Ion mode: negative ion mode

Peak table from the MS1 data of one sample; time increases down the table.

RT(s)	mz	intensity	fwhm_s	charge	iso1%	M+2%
611	183.017	1.3e1	13	-	-	-
612	205.844	1.3e1	5	-	-	-
612	153.875	7.1e0	3	-	-	-
612	141.875	6.1e0	3	-	-	-
613	187.858	1.0e1	8	-	-	-
613	135.906	6.1e0	5	-	-	-
613	161.861	1.3e1	3	-	-	-
613	173.874	1.0e1	3	-	-	-
614	125.929	2.1e1	19	-	-	-
614	209.831	5.1e0	7	-	-	-
614	102.952	2.1e1	4	-	-	-
614	262.868	9.7e0	3	-	-	-
615	134.985	7.6e0	3	-	-	-
615	146.934	1.2e1	4	-	-	-
615	180.857	6.3e0	10	-	-	-
616	118.929	9.1e0	6	-	-	-
616	179.841	7.1e0	7	-	-	-
616	406.272	7.1e0	4	-	-	-
617	485.280	1.8e1	8	-	-	-
617	127.877	2.0e1	8	-	-	-
617	114.937	1.4e1	9	-	-	-
617	207.836	9.9e0	3	-	-	-
617	215.878	6.1e0	4	-	-	-
618	125.873	3.8e1	7	-	-	-
618	160.845	2.2e1	14	-	-	-
618	157.864	7.1e0	3	-	-	-
618	344.862	3.0e0	4	-	-	-
619	123.902	5.6e0	9	-	-	-
619	164.851	5.1e0	4	-	-	-
620	485.271	1.6e1	4	-	-	-
620	199.808	1.2e1	6	-	-	-
620	297.151	3.0e0	5	-	-	-
620	159.873	1.4e1	4	-	-	-
621	197.810	2.5e1	10	-	-	-
621	161.861	1.2e1	5	-	-	-
621	272.794	6.1e0	6	-	-	-
621	722.365	4.1e0	6	-	-	-
621	405.275	2.1e1	3	-	-	-
622	339.204	9.1e0	4	-	-	-
622	251.151	4.1e0	4	-	-	-
622	157.871	4.1e0	5	-	-	-
622	102.948	2.4e1	8	-	-	-
622	170.833	1.6e1	5	-	-	-
622	272.809	3.0e0	5	-	-	-
623	113.927	4.1e0	4	-	-	-
623	143.871	9.9e0	8	-	-	-
624	103.923	1.6e1	4	-	-	-
624	141.868	9.1e0	7	-	-	-
624	187.977	9.1e0	6	-	-	-
624	187.848	4.7e0	3	-	-	-
624	101.944	6.1e0	4	-	-	-
625	162.987	1.7e1	6	-	-	-
625	129.935	4.1e0	4	-	-	-
625	127.877	2.5e1	3	-	-	-
625	134.989	1.1e1	7	-	-	-
625	129.876	9.1e0	6	-	-	-
626	102.951	2.6e1	3	-	-	-
626	134.897	2.2e1	5	-	-	-
627	197.813	2.2e1	4	-	-	-
627	249.156	2.0e1	5	-	-	-
627	183.015	1.2e1	5	-	-	-
627	195.815	2.0e1	8	-	-	-
627	207.844	1.2e1	5	-	-	-
627	103.917	9.1e0	4	-	-	-
628	125.877	3.6e1	12	-	-	-
628	174.876	1.2e1	4	-	-	-
628	157.867	1.0e1	4	-	-	-
629	206.972	1.2e1	5	-	-	-
629	178.975	9.1e0	6	-	-	-
629	165.864	6.1e0	3	-	-	-
629	387.792	4.1e0	4	-	-	-
630	127.873	2.3e1	10	-	-	-
630	136.893	1.2e1	8	-	-	-
630	337.207	8.1e0	4	-	-	-
630	135.895	5.4e0	4	-	-	-
630	160.846	2.5e1	8	-	-	-
630	134.894	1.6e1	3	-	-	-
631	168.840	1.1e1	4	-	-	-
631	170.839	1.7e1	4	-	-	-
631	183.016	1.5e1	7	-	-	-
631	249.149	1.4e1	3	-	-	-
631	180.869	9.4e0	4	-	-	-
631	112.987	5.1e0	3	-	-	-
632	125.931	1.7e1	4	-	-	-
633	118.925	7.5e0	3	-	-	-
633	100.932	3.0e1	29	-	-	-
634	197.806	2.1e1	5	-	-	-
634	217.859	7.1e0	5	-	-	-
635	195.816	2.0e1	4	-	-	-
635	173.870	1.5e1	4	-	-	-
636	145.934	1.2e1	4	-	-	-
636	114.937	1.1e1	3	-	-	-
636	418.975	1.1e1	5	-	-	-
636	112.988	9.1e0	4	-	-	-
637	125.934	1.5e1	3	-	-	-
637	118.992	7.6e0	6	-	-	-
638	405.269	2.2e1	4	-	-	-
638	170.834	1.6e1	9	-	-	-
638	134.990	1.5e1	4	-	-	-
639	162.842	2.4e1	12	-	-	-
